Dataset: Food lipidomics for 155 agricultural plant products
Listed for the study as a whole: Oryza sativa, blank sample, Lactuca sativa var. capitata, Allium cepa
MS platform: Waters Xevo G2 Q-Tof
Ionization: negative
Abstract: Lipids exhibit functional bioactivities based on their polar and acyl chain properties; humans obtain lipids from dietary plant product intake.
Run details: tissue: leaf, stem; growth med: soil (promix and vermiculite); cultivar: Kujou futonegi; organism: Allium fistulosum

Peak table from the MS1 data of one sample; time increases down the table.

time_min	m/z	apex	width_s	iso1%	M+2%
5.82	695.5472	5.8e2	2	-	-
5.82	940.7097	5.6e2	5	-	-
5.82	697.4756	5.4e2	2	-	-
5.82	136.0519	2.8e2	2	-	-
5.82	982.7418	1.9e2	1	-	-
5.83	672.4694	4.3e2	2	-	-
5.83	570.5283	2.6e2	3	-	-
5.83	803.5623	2.3e2	1	-	-
5.83	860.6577	6.4e2	4	-	-
5.83	699.6430	6.2e2	3	-	-
5.83	953.7513	2.8e2	2	-	-
5.83	695.4626	7.8e2	8	-	-
5.83	871.6286	6.8e2	3	-	-
5.83	909.5806	5.5e2	2	-	-
5.83	821.6078	4.8e2	5	-	-
5.84	688.6077	5.5e2	3	-	-
5.84	941.7041	3.7e2	6	-	-
5.84	911.5984	2.3e2	3	-	-
5.84	912.5485	2.1e2	3	-	-
5.85	226.8969	2.5e2	3	-	-
5.85	134.0382	2.0e2	2	-	-
5.86	693.4424	3.2e2	5	-	-
5.86	767.6715	2.9e2	4	-	-
5.87	781.6040	4.2e2	6	-	-
5.87	485.2828	3.6e2	4	-	-
5.87	952.5171	3.2e2	5	-	-
5.87	952.7360	4.7e2	7	-	-
5.87	688.5935	2.5e2	4	-	-
5.87	1205.5284	2.1e2	5	-	-
5.88	669.4602	5.7e2	8	-	-
5.88	603.5325	4.9e2	5	-	-
5.88	781.6215	4.2e2	6	-	-
5.90	757.6182	2.9e2	5	-	-
5.90	672.4818	2.6e2	6	-	-
5.90	768.6391	2.4e2	4	-	-
5.90	750.6322	2.4e2	4	-	-
5.91	730.6220	5.2e2	4	-	-
5.91	951.5101	3.5e2	8	-	-
5.91	672.4703	3.5e2	9	-	-
5.91	724.6544	2.7e2	8	-	-
5.91	320.7190	2.7e2	3	-	-
5.92	898.7016	7.3e2	5	-	-
5.92	195.8129	3.5e2	9	-	-
5.92	670.4538	3.3e2	16	-	-
5.92	123.0567	2.4e2	15	-	-
5.92	913.6865	2.3e2	5	-	-
5.92	748.6499	6.8e2	4	-	-
5.92	888.6795	4.2e2	5	-	-
5.92	812.6077	4.1e2	4	-	-
5.92	692.4385	3.9e2	4	-	-
5.92	899.5372	3.5e2	7	-	-
5.92	1206.5299	2.7e2	10	-	-
5.94	871.6299	6.7e2	7	-	-
5.94	979.7643	5.3e2	6	-	-
5.94	936.6433	2.9e2	6	-	-
5.96	978.7491	7.6e2	8	-	-
5.96	854.6274	6.3e2	5	-	-
5.96	876.6384	6.3e2	4	-	-
5.96	219.8461	4.6e2	7	-	-
5.96	856.6174	3.3e2	8	-	-
5.96	1203.5278	3.1e2	15	80	-
5.97	837.6232	6.1e2	7	-	-
5.97	543.4794	5.9e2	6	-	-
5.97	134.8942	2.9e2	7	-	-
6.00	894.6235	3.3e2	5	-	-
6.00	589.4829	2.5e2	6	-	-
6.00	946.6000	2.1e2	7	-	-
6.00	802.5740	1.9e2	9	-	-
6.02	106.0410	2.5e2	16	-	-
6.02	697.5008	2.4e2	8	-	-
6.02	101.9324	2.2e2	8	-	-
6.03	895.6316	3.9e2	8	-	-
6.05	1004.7839	4.0e2	9	-	-
6.05	938.5485	3.4e2	10	-	-
6.05	954.7239	2.2e2	8	90	-
6.07	137.0091	2.2e2	10	-	-
6.11	726.6607	3.9e2	6	-	-
6.11	199.8038	2.8e2	10	-	-
6.13	585.4901	6.8e2	7	-	-
6.13	732.6310	3.3e2	4	-	-
6.13	913.6450	2.4e2	10	-	-
6.13	134.8946	2.3e2	4	-	-
6.13	320.7172	2.3e2	8	-	-
6.13	766.6446	2.2e2	8	-	-
6.15	1010.7554	3.1e2	6	-	-
6.15	670.4586	2.0e2	4	-	-
6.16	709.6530	7.0e2	3	-	-
6.16	872.6607	3.8e2	3	-	-
6.16	747.6235	2.7e2	6	-	-
6.17	725.6503	8.3e2	3	-	-
6.17	771.6416	7.3e2	6	61	-
6.17	742.6538	2.5e2	8	-	-
6.17	839.6349	2.3e2	6	-	-
6.18	868.6349	8.2e2	7	-	-
6.18	724.6594	7.1e2	5	-	-
6.18	890.6806	5.6e2	2	-	-
6.18	697.4883	2.9e2	6	-	-
6.18	807.6342	2.2e2	8	-	-
6.19	755.6692	6.1e2	6	-	-
6.19	1223.8475	5.9e2	5	80	50
6.19	615.5043	5.6e2	7	-	-
6.19	899.6910	2.9e2	5	-	-
6.19	134.0358	2.6e2	12	-	-
6.19	696.4801	2.0e2	6	-	-
6.20	873.6984	7.0e2	4	-	-
6.20	897.6752	3.1e2	3	-	-
6.20	322.7109	3.8e2	4	-	-
6.20	894.6634	2.4e2	3	-	-
6.21	671.4724	7.7e2	4	-	-
6.21	903.6751	7.1e2	6	-	-
6.21	901.5408	4.9e2	3	-	-
6.21	898.7335	4.3e2	5	-	-
6.21	741.6361	3.6e2	6	-	-
6.21	955.5553	3.2e2	5	-	-
6.21	939.5518	2.4e2	13	-	-
6.23	899.5421	3.2e2	5	-	-
6.24	787.6023	5.6e2	3	-	-
6.24	894.6458	5.3e2	5	-	-
6.24	199.8030	4.7e2	1	-	-
6.24	961.7384	2.6e2	2	-	-
6.24	320.7180	2.6e2	4	-	-
6.24	936.7090	3.5e2	4	75	-
6.24	174.9557	2.6e2	4	-	-
6.24	101.9314	1.9e2	2	-	-
6.25	900.5276	5.8e2	2	-	-
6.25	423.4157	2.8e2	2	-	-
6.26	110.0421	2.9e2	4	-	-
6.26	951.5182	2.5e2	2	-	-
6.26	160.8379	2.3e2	2	-	-
6.26	124.0503	2.2e2	5	-	-
6.26	195.8097	6.2e2	2	-	-
6.26	691.4278	5.8e2	2	-	-
6.26	871.6327	4.3e2	4	-	-
6.26	710.6241	2.0e2	3	-	-
6.27	871.5595	7.1e2	3	-	-
6.27	142.8828	3.5e2	1	-	-
6.27	615.4899	2.5e2	2	-	-
6.27	888.6595	2.4e2	6	-	-
6.27	673.4771	2.1e2	2	-	-
6.27	219.8416	5.0e2	6	-	-
6.27	980.7702	4.1e2	6	52	-
6.27	915.6879	3.4e2	5	-	-
6.27	257.8215	2.3e2	5	-	-
6.28	584.5090	6.5e2	3	-	-
6.28	693.4538	4.3e2	2	-	-
6.30	142.8794	2.1e2	5	-	-
6.31	1057.7688	3.4e2	4	-	-
6.31	874.6890	2.4e2	3	-	-
6.31	1058.7587	1.9e2	4	-	-
6.32	696.4726	5.6e2	6	-	-
6.32	875.6420	4.5e2	3	-	-
6.32	672.4775	4.3e2	4	-	-
6.32	1006.7832	4.2e2	4	-	-
6.32	318.7142	2.3e2	4	-	-
6.33	221.8409	2.7e2	7	-	-
6.33	908.6475	2.6e2	2	-	-
6.33	1047.7098	2.5e2	2	-	-
6.33	716.6270	7.0e2	2	-	-
6.33	902.6630	4.3e2	9	-	-
6.33	680.6571	4.2e2	1	-	-
6.33	718.6304	4.1e2	3	-	-
6.33	802.5605	3.6e2	7	-	-
6.33	134.0311	2.2e2	4	-	-
6.34	876.6484	4.1e2	3	-	-
6.34	874.6747	3.3e2	2	-	-
6.34	182.8351	2.5e2	1	-	-
6.34	743.6508	6.9e2	3	-	-
6.34	914.6871	6.6e2	6	-	-
6.34	773.6633	5.9e2	6	-	-
6.34	875.6584	5.5e2	3	-	-
6.34	747.6537	5.4e2	2	-	-
6.34	575.4931	2.3e2	3	-	-
6.34	194.0848	2.3e2	3	-	-
6.35	747.6419	6.0e2	2	-	-
6.35	1442.9257	2.7e2	5	-	-
6.35	322.7219	2.7e2	2	-	-
6.35	901.6786	2.6e2	2	-	-
6.35	630.5517	7.8e2	5	-	-
6.35	631.5456	6.1e2	2	-	-
6.35	693.4470	4.9e2	2	-	-
6.35	620.5207	4.4e2	2	-	-
6.35	717.6418	4.0e2	4	-	-
6.36	1251.7876	6.8e2	2	-	-
6.36	778.6407	4.1e2	2	-	-
6.36	728.6689	3.7e2	2	-	-
6.36	1190.7975	2.8e2	3	-	-
6.36	257.8143	2.4e2	2	-	-
6.36	828.6492	7.2e2	6	-	-
6.36	886.6936	7.0e2	3	-	-
6.36	757.6848	7.0e2	2	-	-
6.36	778.6281	4.4e2	3	-	-
6.36	913.7137	3.9e2	3	-	-
6.36	808.6475	3.7e2	1	-	-
6.36	717.6301	3.1e2	4	-	-
6.36	915.6997	3.0e2	3	-	-
6.36	744.6453	4.6e2	2	-	-
6.36	1191.8251	3.4e2	2	-	-
6.36	1189.8188	2.7e2	4	-	-
6.36	127.0535	2.2e2	2	-	-
6.37	137.0097	4.2e2	2	-	-
6.37	757.6679	6.2e2	3	-	-
6.37	903.6933	3.3e2	3	-	-
6.38	697.4771	5.2e2	2	-	-
6.38	1011.7672	3.8e2	2	-	-
6.38	903.6699	2.4e2	2	-	-
6.38	842.6438	2.1e2	3	-	-
6.38	1202.8601	2.1e2	3	-	-
6.38	912.7055	6.6e2	1	-	-
6.38	1189.7975	4.2e2	3	-	-
6.38	808.6355	3.1e2	1	-	-
6.38	826.6371	6.2e2	3	-	-
6.38	914.6993	3.8e2	3	-	-
6.38	101.9334	3.5e2	3	-	-
6.38	710.6730	3.2e2	1	-	-
6.39	123.0547	2.7e2	8	-	-
6.39	899.6997	2.2e2	4	-	-
6.39	901.6687	2.1e2	3	-	-
6.39	774.6664	2.0e2	2	-	-
6.39	672.4709	4.5e2	4	-	-
6.39	1557.0734	2.2e2	2	-	-
6.39	453.4609	2.0e2	2	-	-
6.40	199.8053	5.8e2	3	-	-
6.40	718.6431	3.0e2	2	-	-
6.40	1190.8287	3.3e2	2	-	-
6.40	142.8835	2.5e2	3	-	-
6.40	791.6214	2.3e2	2	-	-
6.40	691.4325	2.3e2	2	-	-
6.41	853.6542	7.4e2	3	-	-
6.41	187.9365	3.9e2	2	-	-
6.41	692.6646	3.7e2	1	-	-
6.41	322.7115	3.6e2	2	-	-
6.41	732.6306	3.5e2	2	-	-
6.41	829.6519	3.3e2	2	-	-
6.41	324.7165	2.5e2	5	-	-
6.41	730.6355	7.5e2	4	-	-
6.41	697.4776	5.1e2	3	-	-
6.41	1011.7660	4.9e2	2	-	-
6.41	670.4535	3.8e2	2	-	-
6.41	741.6639	2.6e2	2	-	-
6.41	778.6710	3.7e2	2	-	-
6.41	911.6980	3.6e2	2	53	-
6.41	1226.8642	3.2e2	3	-	-
6.42	555.4835	8.3e2	4	45	-
6.42	938.5431	4.9e2	15	-	-
6.42	870.6418	7.1e2	4	-	-
6.43	1442.9089	3.7e2	4	-	-
6.43	826.5813	2.5e2	2	-	-
6.43	740.6671	7.1e2	1	-	-
6.43	731.6230	3.0e2	3	-	-
6.44	791.6305	1.9e2	2	-	-
6.44	219.8432	4.5e2	2	-	-
6.44	673.4868	3.1e2	2	-	-
6.44	159.9737	5.0e2	1	-	-
6.44	871.6266	4.5e2	4	-	-
6.44	802.5648	3.6e2	3	-	-
6.44	199.8081	3.5e2	2	-	-
6.44	1012.7643	2.4e2	3	-	-
6.44	320.7185	2.3e2	5	-	-
6.45	914.6884	4.0e2	4	64	-
6.45	322.7132	5.8e2	9	-	-
6.46	697.4929	6.8e2	1	-	-
6.46	1225.8309	2.7e2	4	-	-
6.46	102.9337	2.1e2	1	-	-
6.46	670.4452	3.4e2	1	-	-
6.46	106.0413	2.8e2	2	-	-
6.46	255.8249	2.6e2	4	-	-
6.47	1225.8565	4.7e2	4	-	-
6.47	762.6024	2.5e2	4	-	-
6.47	826.5681	2.4e2	3	-	-
6.47	1442.9010	2.4e2	4	-	-
6.48	691.4301	4.5e2	3	-	-
6.48	793.3950	2.8e2	2	-	-
6.48	1225.9077	2.2e2	3	-	-
6.49	870.6390	4.5e2	3	-	-
6.49	142.8840	4.1e2	6	-	-
6.49	608.4963	3.5e2	2	-	-
6.49	187.9397	2.9e2	4	-	-
6.49	1443.9269	2.3e2	3	-	-
6.50	134.8946	4.3e2	7	-	-
6.50	693.4472	4.2e2	7	63	-
6.50	134.0350	2.6e2	7	-	-
6.51	609.4867	5.4e2	4	-	-
6.51	869.5680	4.7e2	6	-	-
6.51	101.9315	2.6e2	3	-	-
6.51	870.6198	6.7e2	6	-	-
6.51	120.0561	4.6e2	3	-	-
6.51	1441.8892	4.1e2	3	-	-
6.51	144.8805	4.1e2	7	-	-
6.51	255.8214	3.7e2	3	-	-
6.51	583.4755	2.0e2	4	-	-
6.51	769.4090	1.9e2	6	-	-
6.51	953.6309	3.4e2	4	-	-
6.52	195.8098	6.9e2	6	-	-
6.52	764.6168	4.6e2	5	68	-
6.52	150.0689	3.7e2	3	-	-
6.52	144.9249	2.0e2	5	-	-
6.53	221.8463	6.8e2	4	-	-
6.53	672.4787	5.3e2	5	28	-
6.53	614.5260	5.2e2	8	-	-
6.55	871.6045	3.0e2	5	-	-
6.55	767.3565	2.5e2	5	-	-
6.55	182.8338	2.5e2	4	-	-
6.56	651.4968	3.7e2	5	-	-
6.56	748.3567	2.0e2	6	-	-
6.56	872.6313	1.9e2	5	-	-
6.57	623.4821	6.2e2	6	-	-
6.57	685.4703	4.8e2	4	-	-
6.57	136.8880	2.4e2	4	-	-
6.57	733.6446	2.2e2	5	-	-
6.58	671.5350	8.0e2	3	-	-
6.58	695.6932	3.0e2	4	-	-
6.58	200.8583	2.6e2	8	-	-
6.58	485.2777	2.1e2	4	-	-
6.59	169.8754	7.7e2	4	-	-
6.59	856.6704	7.4e2	8	-	-
6.59	199.8072	6.0e2	8	-	-
6.59	120.0555	4.3e2	4	-	-
6.59	696.4708	4.2e2	8	-	-
6.59	320.7173	3.2e2	7	-	-
6.59	148.0533	2.6e2	8	-	-
6.59	123.0586	2.1e2	4	-	-
6.60	792.6492	6.6e2	5	-	-
6.60	802.5488	2.9e2	6	-	-
6.60	1445.9396	2.8e2	3	-	-
6.60	160.8426	2.8e2	3	-	-
6.60	694.4546	2.0e2	8	-	-
6.61	879.6700	5.4e2	5	-	-
6.61	694.6777	4.0e2	5	-	-
6.61	670.4616	3.2e2	5	-	-
6.63	937.5501	4.1e2	3	62	-
6.63	779.7027	2.5e2	2	-	-
6.64	769.4327	2.9e2	3	-	-
6.64	672.4674	3.9e2	5	-	-
6.64	261.8943	2.5e2	5	-	-
6.64	159.9769	2.1e2	3	-	-
6.65	782.6794	2.8e2	2	-	-
6.65	109.0422	8.2e2	3	-	-
6.65	697.4846	5.6e2	3	-	-
6.65	904.6944	4.2e2	3	-	-
6.65	880.6693	3.6e2	5	-	-
6.65	221.8434	3.0e2	1	-	-
6.66	199.8039	7.3e2	2	-	-
6.66	639.5355	4.8e2	1	-	-
6.66	696.4635	3.8e2	2	-	-
6.66	134.8925	2.4e2	3	-	-
6.67	195.8131	7.3e2	4	-	-
6.67	643.5448	5.2e2	2	-	-
6.67	938.5426	6.1e2	2	40	-
6.67	670.4610	4.1e2	2	-	-
6.67	915.7051	3.9e2	2	-	-
6.68	938.5209	4.5e2	2	-	-
6.68	913.7175	2.9e2	2	-	-
6.68	879.6615	2.0e2	3	-	-
6.68	631.6005	2.8e2	3	-	-
6.68	187.9440	2.4e2	6	-	-
6.69	1445.9553	5.4e2	3	-	-
6.69	322.7199	3.6e2	2	-	-
6.69	219.8450	5.7e2	3	-	-
6.69	697.4634	4.4e2	2	-	-
6.69	878.6707	3.3e2	1	-	-
6.70	180.8391	7.7e2	3	-	-
6.70	826.5524	2.6e2	2	-	-
6.70	219.9497	1.9e2	3	-	-
6.70	144.8830	3.7e2	6	-	-
6.70	953.5080	2.8e2	2	-	-
6.70	972.7624	2.6e2	3	-	-
6.70	255.8207	2.1e2	2	-	-
6.70	850.6199	6.8e2	2	-	-
6.70	144.8803	3.3e2	3	-	-
6.71	106.0444	2.3e2	3	-	-
6.71	938.5386	2.3e2	2	-	-
6.71	588.5116	2.1e2	2	-	-
6.72	136.0524	3.8e2	1	-	-
6.72	603.5705	2.2e2	2	-	-
6.72	162.8419	2.0e2	1	-	-
6.72	848.6017	7.2e2	5	50	-
6.72	123.0548	3.3e2	2	-	-
6.72	585.5255	6.2e2	2	-	-
6.74	673.4785	2.7e2	2	-	-
6.74	1228.8894	1.9e2	2	-	-
6.74	587.5141	3.6e2	2	-	-
6.74	137.0088	3.6e2	2	-	-
6.74	159.8930	2.4e2	2	-	-
6.74	938.5212	2.3e2	2	-	-
6.75	1227.8605	5.4e2	2	-	-
6.75	825.7025	4.8e2	2	-	-
6.75	631.5317	3.5e2	3	-	-
6.75	320.7199	2.9e2	2	-	-
6.75	697.4833	5.7e2	2	-	-
6.75	177.9047	3.7e2	2	-	-
6.75	451.4547	3.2e2	2	-	-
6.75	187.9399	3.1e2	2	-	-
6.75	952.5159	2.5e2	2	-	-
6.75	182.8397	2.3e2	1	-	-
6.75	803.5722	2.0e2	3	-	-
6.75	622.5164	2.0e2	2	-	-
6.75	842.5932	3.3e2	4	-	-
6.76	877.6812	5.6e2	2	-	-
6.76	157.9335	3.1e2	6	-	-
6.76	1444.9408	7.8e2	5	-	-
